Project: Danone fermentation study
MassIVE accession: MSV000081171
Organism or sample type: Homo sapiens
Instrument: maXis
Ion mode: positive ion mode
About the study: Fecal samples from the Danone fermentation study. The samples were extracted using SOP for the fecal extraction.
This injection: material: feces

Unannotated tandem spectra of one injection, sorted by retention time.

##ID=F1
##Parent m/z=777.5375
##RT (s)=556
#  Peak m/z  norm. int.
1  87.0417  106
2  99.0773  47
3  115.0758  55
4  117.0929  104
5  157.1248  153
6  170.0929  46
7  175.1240  54
8  215.1490  94
9  235.1585  85
10  245.0724  42
11  325.2462  66
12  399.3236  45
13  773.5174  51
14  774.6166  54
15  775.0723  186
16  775.5096  51
17  775.5664  133
18  777.5345  1000

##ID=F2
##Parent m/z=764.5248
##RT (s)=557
#  Peak m/z  norm. int.
1  87.0418  52
2  99.0795  109
3  115.0740  70
4  117.0892  52
5  157.1228  51
6  206.1388  65
7  409.2714  60
8  467.3076  55
9  525.3497  53
10  621.4218  54
11  679.4656  70
12  737.5038  84
13  761.5385  59
14  761.8590  76
15  762.5144  399
16  762.8769  226
17  763.0127  339
18  764.5302  1000

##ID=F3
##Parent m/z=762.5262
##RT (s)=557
#  Peak m/z  norm. int.
1  87.0436  300
2  99.0788  227
3  101.0699  156
4  101.0955  156
5  117.0913  312
6  157.1223  227
7  175.1338  149
8  177.1210  167
9  233.1780  156
10  467.3134  179
11  505.3411  150
12  554.3709  146
13  679.4671  161
14  737.5080  211
15  757.2010  145
16  760.0370  271
17  760.5302  266
18  762.5158  1000

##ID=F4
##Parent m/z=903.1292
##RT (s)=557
#  Peak m/z  norm. int.
1  117.0921  54
2  157.1209  27
3  175.1335  67
4  186.1269  39
5  215.1507  29
6  233.1773  55
7  587.5396  26
8  588.5430  24
9  899.5951  20
10  899.6607  67
11  899.9814  22
12  900.1500  199
13  900.2403  25
14  900.6536  248
15  901.0840  20
16  901.1562  175
17  901.6234  135
18  903.1292  1000

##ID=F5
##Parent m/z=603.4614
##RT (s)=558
#  Peak m/z  norm. int.
1  108.0867  48
2  117.0904  150
3  175.1323  59
4  230.0044  53
5  244.1729  64
6  317.1743  43
7  319.1278  44
8  319.1880  1000
9  320.1565  36
10  320.1927  213
11  351.0689  42
12  365.1276  48
13  389.2576  32
14  399.2523  32
15  600.4609  39
16  601.4467  168
17  601.5245  79
18  603.4622  998

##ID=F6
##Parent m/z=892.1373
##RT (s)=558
#  Peak m/z  norm. int.
1  87.0429  161
2  99.0773  137
3  101.0944  220
4  117.0896  1000
5  118.0941  177
6  157.1044  135
7  175.1316  822
8  186.1239  231
9  215.1449  200
10  233.1730  245
11  244.1677  541
12  273.1868  459
13  302.2085  176
14  302.7098  216
15  407.3049  129
16  679.4550  139
17  888.1091  249
18  889.6553  416

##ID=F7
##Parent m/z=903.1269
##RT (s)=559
#  Peak m/z  norm. int.
1  81.0305  28
2  87.0467  15
3  117.0892  66
4  175.1330  33
5  313.1945  14
6  337.1104  14
7  563.3750  17
8  737.4975  27
9  796.5543  14
10  853.5877  30
11  899.1341  34
12  899.6230  48
13  899.7153  15
14  899.9650  15
15  900.1482  241
16  900.6481  246
17  901.1539  126
18  903.1261  1000

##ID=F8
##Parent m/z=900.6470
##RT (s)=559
#  Peak m/z  norm. int.
1  117.0891  206
2  175.1322  169
3  176.1344  101
4  215.1473  87
5  233.1736  121
6  302.2089  93
7  337.1089  69
8  563.3789  109
9  621.4095  165
10  679.4629  89
11  735.4659  63
12  738.5068  69
13  795.5461  85
14  897.6579  205
15  897.7226  63
16  898.6761  235
17  899.1396  111
18  900.6521  1000

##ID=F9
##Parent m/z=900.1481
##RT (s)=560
#  Peak m/z  norm. int.
1  87.0438  175
2  115.0744  153
3  117.0913  402
4  118.0952  128
5  157.1199  109
6  175.1337  215
7  186.1256  137
8  331.2103  148
9  447.2930  130
10  505.3335  211
11  564.3890  116
12  621.4158  103
13  679.4652  109
14  737.4957  219
15  896.7126  96
16  897.6718  339
17  898.1794  129
18  900.1479  1000

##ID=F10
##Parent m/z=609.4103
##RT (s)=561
#  Peak m/z  norm. int.
1  81.0304  53
2  117.0939  50
3  175.1279  71
4  186.1230  98
5  215.1488  77
6  233.1767  40
7  244.1702  60
8  247.8337  38
9  409.2689  37
10  438.2927  37
11  505.3343  46
12  546.3775  27
13  604.4083  28
14  606.4257  39
15  607.3873  30
16  607.5272  32
17  609.4119  1000

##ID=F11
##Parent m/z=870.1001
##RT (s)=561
#  Peak m/z  norm. int.
1  87.0430  585
2  117.0912  117
3  157.1205  139
4  203.1270  133
5  207.1229  135
6  233.1746  173
7  533.2539  109
8  593.2732  176
9  692.6536  112
10  710.6711  122
11  711.6744  121
12  849.5766  266
13  850.0770  266
14  850.5768  146
15  867.5591  111
16  867.6296  272
17  868.1193  125
18  870.0963  1000

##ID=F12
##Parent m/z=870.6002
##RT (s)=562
#  Peak m/z  norm. int.
1  87.0430  1000
2  99.0813  115
3  117.0910  103
4  207.1237  202
5  258.1652  108
6  261.1732  128
7  593.2734  171
8  692.6621  123
9  710.6620  247
10  821.0499  118
11  849.5718  459
12  850.0746  333
13  850.5796  265
14  851.0912  127
15  867.6173  301
16  868.1472  127
17  868.6043  119
18  870.6000  859

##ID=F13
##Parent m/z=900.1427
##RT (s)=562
#  Peak m/z  norm. int.
1  117.0910  281
2  157.1241  113
3  175.1328  244
4  233.1745  157
5  291.2153  126
6  389.2499  125
7  447.3003  136
8  505.3347  256
9  506.3402  129
10  621.4211  168
11  679.4630  135
12  680.4644  110
13  737.4980  213
14  795.5480  106
15  853.5929  130
16  897.6658  227
17  898.1666  115
18  900.1470  1000

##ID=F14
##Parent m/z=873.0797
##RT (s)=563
#  Peak m/z  norm. int.
1  81.0291  25
2  87.0426  139
3  117.0895  26
4  203.1267  30
5  313.1966  24
6  371.2403  45
7  593.2784  39
8  710.6636  31
9  711.6655  35
10  791.5283  26
11  823.5427  28
12  849.5728  55
13  850.0783  72
14  850.5640  24
15  870.1023  318
16  870.6022  269
17  871.1016  196
18  873.0778  1000

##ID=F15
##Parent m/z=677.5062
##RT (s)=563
#  Peak m/z  norm. int.
1  337.1041  497
2  338.1095  111
3  365.1339  1000
4  366.1394  140
5  591.4763  50
6  674.5065  46
7  675.4488  77
8  675.4990  68
9  677.5093  746

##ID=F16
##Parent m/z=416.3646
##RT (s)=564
#  Peak m/z  norm. int.
1  86.9115  30
2  122.0742  35
3  123.0800  73
4  150.0667  125
5  151.0449  32
6  151.0757  1000
7  152.0811  148
8  165.0908  31
9  177.0904  51
10  191.1053  140
11  205.1187  60
12  373.3011  30
13  416.3649  973

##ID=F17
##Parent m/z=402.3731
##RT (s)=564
#  Peak m/z  norm. int.
1  97.1015  51
2  117.0628  56
3  119.0811  51
4  121.1014  80
5  149.1342  66
6  161.1350  51
7  163.0747  113
8  187.1448  51
9  194.1499  51
10  207.2110  64
11  212.0224  51
12  247.2388  66
13  249.2643  51
14  261.1145  56
15  272.0892  70
16  370.3589  80
17  400.3147  187
18  402.3752  1000

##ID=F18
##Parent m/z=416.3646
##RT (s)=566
#  Peak m/z  norm. int.
1  89.0584  52
2  121.0625  108
3  123.0792  54
4  137.1330  82
5  145.1034  54
6  149.0954  74
7  150.0662  291
8  151.0741  1000
9  152.0754  80
10  176.0813  76
11  177.0966  56
12  191.1087  328
13  192.1114  113
14  292.1965  69
15  306.2508  74
16  360.1902  56
17  379.3452  54
18  416.3670  911

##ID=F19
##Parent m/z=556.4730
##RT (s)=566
#  Peak m/z  norm. int.
1  87.0457  88
2  99.0796  56
3  121.0997  29
4  125.0976  28
5  133.0452  33
6  182.1945  54
7  183.1889  32
8  189.1325  38
9  272.2732  31
10  536.4434  43
11  538.4456  29
12  553.3486  118
13  553.4395  39
14  553.4828  45
15  554.3250  30
16  554.3987  37
17  554.4374  78
18  556.4734  1000

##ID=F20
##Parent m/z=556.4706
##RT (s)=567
#  Peak m/z  norm. int.
1  89.0597  86
2  119.0861  121
3  220.2094  71
4  256.2678  67
5  268.2745  110
6  282.2719  84
7  284.2888  180
8  471.3247  82
9  520.5005  145
10  537.5031  78
11  538.5307  152
12  553.2745  80
13  553.3670  73
14  553.8496  84
15  554.3613  89
16  554.4248  171
17  554.4642  112
18  556.4764  1000

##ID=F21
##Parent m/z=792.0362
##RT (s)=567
#  Peak m/z  norm. int.
1  81.0301  137
2  87.0448  205
3  99.0792  307
4  101.0955  119
5  157.1257  177
6  175.1288  139
7  227.1989  137
8  264.1821  196
9  293.1917  113
10  748.4769  104
11  768.5430  106
12  769.0167  117
13  771.0216  102
14  788.5505  212
15  789.0563  457
16  789.5507  411
17  790.5344  124
18  792.0324  1000

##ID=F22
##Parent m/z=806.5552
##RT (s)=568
#  Peak m/z  norm. int.
1  81.0321  47
2  87.0418  47
3  99.0826  116
4  101.0675  65
5  157.1209  72
6  251.1648  40
7  255.2105  50
8  264.1819  35
9  786.0331  35
10  802.6061  64
11  803.4484  40
12  803.5140  50
13  803.5779  59
14  803.6439  34
15  804.0743  121
16  804.5325  59
17  804.5898  123
18  806.5550  1000

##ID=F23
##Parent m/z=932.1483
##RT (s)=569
#  Peak m/z  norm. int.
1  87.0420  47
2  117.0947  88
3  175.1310  52
4  201.0671  33
5  233.1757  51
6  331.2065  32
7  429.2905  32
8  679.4656  32
9  699.4890  40
10  879.5976  32
11  902.0632  32
12  928.6603  57
13  929.1716  236
14  929.5887  45
15  929.6725  131
16  930.1666  105
17  930.6266  243
18  932.1477  1000

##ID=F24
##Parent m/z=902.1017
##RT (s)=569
#  Peak m/z  norm. int.
1  87.0430  268
2  99.0802  40
3  115.0760  29
4  233.1714  34
5  258.1600  38
6  365.1344  33
7  387.2423  25
8  589.4474  32
9  621.4088  32
10  878.5949  100
11  879.0862  77
12  879.5747  44
13  898.6637  41
14  899.1211  412
15  899.5129  33
16  899.6287  293
17  900.1262  217
18  902.1029  1000

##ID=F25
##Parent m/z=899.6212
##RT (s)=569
#  Peak m/z  norm. int.
1  81.0295  104
2  87.0429  487
3  145.0825  105
4  215.1418  97
5  233.1754  86
6  329.1942  104
7  841.9210  110
8  853.5734  90
9  878.6094  129
10  879.0878  195
11  879.5934  136
12  895.5894  94
13  895.7261  136
14  896.6443  157
15  896.6766  146
16  897.1520  124
17  897.6409  177
18  899.6213  1000

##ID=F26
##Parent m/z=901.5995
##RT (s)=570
#  Peak m/z  norm. int.
1  87.0433  129
2  115.0774  24
3  117.0856  29
4  203.1281  50
5  229.1396  23
6  261.1730  30
7  337.1089  32
8  878.5996  67
9  879.1038  80
10  879.5969  61
11  880.1032  31
12  897.6305  23
13  898.6791  31
14  898.9532  26
15  899.1206  264
16  899.6259  396
17  899.9550  45
18  901.6003  1000

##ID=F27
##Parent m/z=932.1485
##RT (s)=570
#  Peak m/z  norm. int.
1  87.0439  33
2  99.0785  27
3  117.0886  43
4  186.1219  23
5  291.2186  21
6  331.2367  45
7  389.2457  32
8  587.5469  21
9  589.4448  24
10  621.4067  26
11  679.4666  37
12  854.5839  23
13  929.1768  218
14  929.6642  149
15  930.1771  164
16  930.5732  24
17  930.6416  136
18  932.1488  1000

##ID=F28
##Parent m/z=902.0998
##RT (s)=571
#  Peak m/z  norm. int.
1  87.0429  135
2  117.0896  36
3  145.0871  29
4  175.1337  25
5  203.1252  34
6  287.1829  22
7  841.9053  18
8  878.5968  64
9  879.1000  80
10  879.6038  52
11  880.1135  27
12  899.1218  343
13  899.2660  32
14  899.4979  19
15  899.6222  482
16  899.9606  29
17  900.1292  188
18  902.1024  1000

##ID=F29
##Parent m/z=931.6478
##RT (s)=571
#  Peak m/z  norm. int.
1  99.0807  37
2  117.0909  64
3  175.1312  39
4  233.1766  47
5  255.1569  19
6  337.1040  21
7  342.2219  21
8  505.3303  41
9  621.4213  20
10  679.4504  19
11  880.2884  40
12  880.6103  33
13  920.6787  19
14  927.6390  24
15  928.6636  59
16  929.1669  177
17  929.6736  176
18  931.6481  1000

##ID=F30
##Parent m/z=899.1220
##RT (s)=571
#  Peak m/z  norm. int.
1  87.0432  850
2  117.0893  163
3  203.1289  180
4  229.1343  118
5  313.1974  195
6  341.1955  133
7  399.2340  131
8  849.5737  120
9  850.0765  176
10  878.5925  579
11  879.0925  485
12  879.5979  427
13  880.1057  165
14  880.5836  120
15  896.6433  416
16  897.1497  347
17  897.6168  155
18  899.1233  1000
